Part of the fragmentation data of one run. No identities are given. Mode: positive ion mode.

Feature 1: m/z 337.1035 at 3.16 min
strong (>30%): 337.1017
medium (5-30%): 95.0453 95.0852 105.0315 121.0997 131.0300 159.0397 166.1017 175.0395 177.0534 178.0361 189.0008 198.9872 284.0420 294.9029 295.0774 305.0056 312.9212 314.0463 319.2330 326.0906 335.1013

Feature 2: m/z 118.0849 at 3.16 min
strong (>30%): 118.0842
medium (5-30%): 91.0495 94.9411

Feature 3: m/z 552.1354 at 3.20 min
strong (>30%): 271.0473 304.0799 305.0845 552.1309
medium (5-30%): 127.0369 133.9664 149.0963 177.0515 193.0825 207.0613 210.1185 237.0403 243.0498 246.0371 283.1636 287.2718 299.1253 303.0904 306.0854 526.9937 549.1778 550.2559

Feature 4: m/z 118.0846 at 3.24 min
strong (>30%): 118.0850
medium (5-30%): 118.0322

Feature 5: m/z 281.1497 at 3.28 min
strong (>30%): 281.1481
medium (5-30%): 105.0689 121.0630 152.0807 159.0692 161.0069 161.0822 174.0755 177.1230 183.1171 187.1117 189.0123 191.0292 191.1227 194.8470 209.1288 223.9308 234.0445 257.0819 270.0868 272.1463 273.1469

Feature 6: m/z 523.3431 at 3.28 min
strong (>30%): 123.1160 291.2680 307.2628 325.2720 327.2922
medium (5-30%): 81.0694 83.0474 107.0859 109.1005 139.1114 153.1243 165.1239 177.0516 265.0858 271.2369 273.2546 285.0964 289.2495 290.2527 309.2780 343.2867 345.2924

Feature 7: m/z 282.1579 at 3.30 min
strong (>30%): 282.1549
medium (5-30%): 83.0777 98.9766 106.9671 158.9926 167.0372 173.0508 186.2211 189.1052 201.1122 219.0601 233.0385 250.1233 253.1371 253.8062 261.9438 269.9185 272.1221 273.0978 273.1515 274.0948 280.1034

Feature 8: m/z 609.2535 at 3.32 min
strong (>30%): 207.0636
medium (5-30%): 175.0380 208.0686 301.0672 351.1000 369.1150
weak (<5%): 137.1342 147.0409 153.0125 176.0450 177.0529 302.0726 303.0826 307.2668 343.2855 370.1277 609.2488

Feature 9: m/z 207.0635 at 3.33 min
strong (>30%): 207.0621
medium (5-30%): 105.0890 119.0462 143.9669 143.9976 147.0441 151.0805 156.9755 162.0101 175.0345 179.0701 184.9656 185.0264 194.9900 202.9882
weak (<5%): 91.0515 107.0874 163.0323

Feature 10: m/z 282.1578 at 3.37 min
strong (>30%): 264.1418 273.1547 282.1561
medium (5-30%): 91.0687 97.1059 102.9670 150.0862 158.9985 165.0874 171.0596 177.0061 185.1236 192.1266 195.7677 199.9250 220.0279 231.0976 249.1329 255.1443 270.0902 272.1364 280.0936

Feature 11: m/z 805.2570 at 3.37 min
strong (>30%): 195.0644 303.0854
medium (5-30%): 129.0514 137.0625 153.0544 196.0674 283.0919 301.0730 329.1009 373.0886 449.1387 465.1359 497.1378 583.2336 611.1965 659.1904
weak (<5%): 177.0575 189.1251 273.1397 327.0795 450.1416 542.2713

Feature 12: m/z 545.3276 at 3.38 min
strong (>30%): 543.3138 545.3281
medium (5-30%): 145.0317 152.0671 177.0540 187.1117 217.1552 286.0525 301.0700 302.0650 363.2408 508.0049 543.2426
weak (<5%): 145.0999 149.0531 233.1125 294.2039 368.2538 416.9912 498.4841 507.4924 510.5127

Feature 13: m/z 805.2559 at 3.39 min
strong (>30%): 153.0536 195.0631 303.0837 497.1446
medium (5-30%): 177.0545 196.0745 207.0714 273.1485 304.0953 341.0992 345.0941 373.1060 449.1425 465.1332 465.1633 495.1155 498.1489 576.1138 611.1961 612.2029 635.6675 636.1423

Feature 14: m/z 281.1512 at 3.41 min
strong (>30%): 281.1502
medium (5-30%): 164.0748 170.0482 175.0415 176.0822 176.1107 177.0019 179.0552 182.1112 200.0590 200.1187 200.2575 208.1191 241.0106 257.1317 258.0744 263.0087 263.1352 269.9250 271.1391 272.1103 272.1433

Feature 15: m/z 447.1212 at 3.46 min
strong (>30%): 447.1217
medium (5-30%): 85.0260 91.0520 109.1013 153.0161 157.0165 229.0940 245.0986 249.0386 272.0580 288.0703 302.0757 303.0798 340.9847 358.1529 359.0446 373.1380 377.0515 383.6712 399.0480 401.0654 444.7339

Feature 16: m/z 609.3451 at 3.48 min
strong (>30%): 123.1161 137.1300 153.1263 207.0648 289.2504 303.0807 307.2621 308.2674 309.2747 325.2691 327.2851 343.2850 607.2767
medium (5-30%): 81.0690 119.0845 121.0991 151.1102 165.1231 291.2646 345.2963 369.1539 555.3249

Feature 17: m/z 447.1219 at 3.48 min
strong (>30%): 314.1351 447.1225
medium (5-30%): 85.0271 124.9859 153.0240 157.0956 177.0535 199.0262 201.1369 221.0221 229.0828 247.0092 271.0632 287.0235 321.0977 322.1107 325.0667 345.0909 377.0636 383.6784 401.0703 433.1865

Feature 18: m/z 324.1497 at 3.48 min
strong (>30%): 306.1425 315.1438
medium (5-30%): 98.9740 112.9937 150.0686 158.9892 173.0055 181.1158 190.1059 191.0119 202.9913 220.9987 243.1239 253.1140 263.0015 291.1376 293.1514 300.1374 305.1255 309.1502 316.1490 324.1540

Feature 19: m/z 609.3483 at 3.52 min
strong (>30%): 289.2490 307.2603 325.2736
medium (5-30%): 81.0689 95.0477 109.0989 111.1150 121.0998 123.1167 135.1133 136.1182 137.1340 139.1108 147.1137 149.1305 153.1270 201.1628 291.2663 309.2829 344.2832 450.1369 607.2770

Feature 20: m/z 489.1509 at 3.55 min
strong (>30%): 242.0809 480.1490 489.1546
medium (5-30%): 121.0984 129.0579 161.1304 162.0522 177.0541 237.0234 237.7793 243.0793 259.0864 302.0107 303.0804 353.0513 368.1481 395.0661 416.1241 441.1213 459.1876 481.1604 487.2250

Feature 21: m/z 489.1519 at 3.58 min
strong (>30%): 177.0524 242.0826 480.1574 489.1547
medium (5-30%): 83.0339 83.0499 85.0281 106.0383 117.0332 161.0081 161.1350 165.0857 178.0557 189.0916 191.1002 227.0559 231.9644 262.1053 297.0673 326.0778 421.1584 487.2281

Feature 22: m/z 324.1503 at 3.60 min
strong (>30%): 292.1386 300.1425 306.1396 315.1447 324.1501
medium (5-30%): 85.0231 164.0724 177.0002 191.0208 201.0079 213.0796 227.0972 248.1354 270.1314 271.1203 280.1379 284.1454 285.1186 291.1372 302.1579 314.1326 321.1544

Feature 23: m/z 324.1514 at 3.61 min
strong (>30%): 263.0021 292.1394 300.1400 306.1374 315.1429 316.1570 324.1472
medium (5-30%): 93.0692 123.1152 145.0524 146.0603 177.0591 190.1074 220.9912 224.1530 243.1232 263.1467 270.1498 288.1392 299.7054 305.2481 314.1387

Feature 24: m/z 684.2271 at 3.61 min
strong (>30%): 134.0587 684.2328
medium (5-30%): 296.1084
weak (<5%): 105.0459 106.0657 135.0591 152.0728 177.0487 182.0807 207.0659 254.1566 255.0908 302.0992 303.0882 318.0981 371.1148 377.6644 521.2804 670.1889 682.2126 682.2539 682.3174

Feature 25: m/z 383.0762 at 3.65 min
strong (>30%): 105.0310
medium (5-30%): 132.0797 163.0710 209.0305 220.9953 226.0121 233.1100 249.1165 261.1401 269.0992 270.1088 273.2609 274.9799 278.0762 294.1053 299.8419 313.1423 327.0883 354.9221 359.8358 368.1176 374.7347

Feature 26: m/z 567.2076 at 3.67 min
strong (>30%): 143.0682 173.0955 175.0398 205.1196 207.0655 215.1059 233.1158 413.1803
medium (5-30%): 93.0697 127.0359 161.0928 223.1315 251.1238 269.1313 303.0598 318.0924 319.1041 337.1069 369.1263 413.1045 414.1874 565.2083

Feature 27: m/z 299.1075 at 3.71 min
strong (>30%): 299.1088
medium (5-30%): 119.0877 133.0982 175.0389 218.9561 226.0713 238.0344 241.1194 242.0292 249.9447 255.1966 268.9397 269.1205 275.1194 278.1170
weak (<5%): 98.9727 121.0977 231.0978 245.1140 249.9763 271.0738 297.0685

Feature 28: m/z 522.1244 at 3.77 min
strong (>30%): 274.0708 522.1245
medium (5-30%): 231.0509 275.0730 276.0724
weak (<5%): 112.0826 121.0310 138.0571 148.0671 149.1359 177.0618 178.0587 236.1169 259.1975 260.0641 316.7933 341.1127 353.1531 498.5009 507.1845 507.5022 507.9941

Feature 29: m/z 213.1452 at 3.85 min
strong (>30%): 213.1449
medium (5-30%): 84.9569 95.0839 113.0499 117.9886 120.9813 124.9732 125.9864 142.9526 144.0076 154.0877 162.0056 172.9714 173.7924 191.0094 199.9976
weak (<5%): 106.0349 115.0530 163.0157 185.0210 194.9906

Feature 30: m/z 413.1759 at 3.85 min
strong (>30%): 413.1733
medium (5-30%): 125.0625 127.0364 155.1079 163.1038 179.0320 187.0975 191.1022 206.1279 227.0880 241.0228 269.1407 279.1469 350.8684 351.0230 370.8721 375.0620 388.4292 388.8785 395.1485 411.2331 411.2837

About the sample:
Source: Citrus sinensis
Instrument: maXis 4G
Preparation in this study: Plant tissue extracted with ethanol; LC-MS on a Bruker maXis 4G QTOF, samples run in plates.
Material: Leaf
Hlb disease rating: 3.5
Genotype: rootstock: Sour Orange
Strain: Parson Brown
Health: Sick
Study: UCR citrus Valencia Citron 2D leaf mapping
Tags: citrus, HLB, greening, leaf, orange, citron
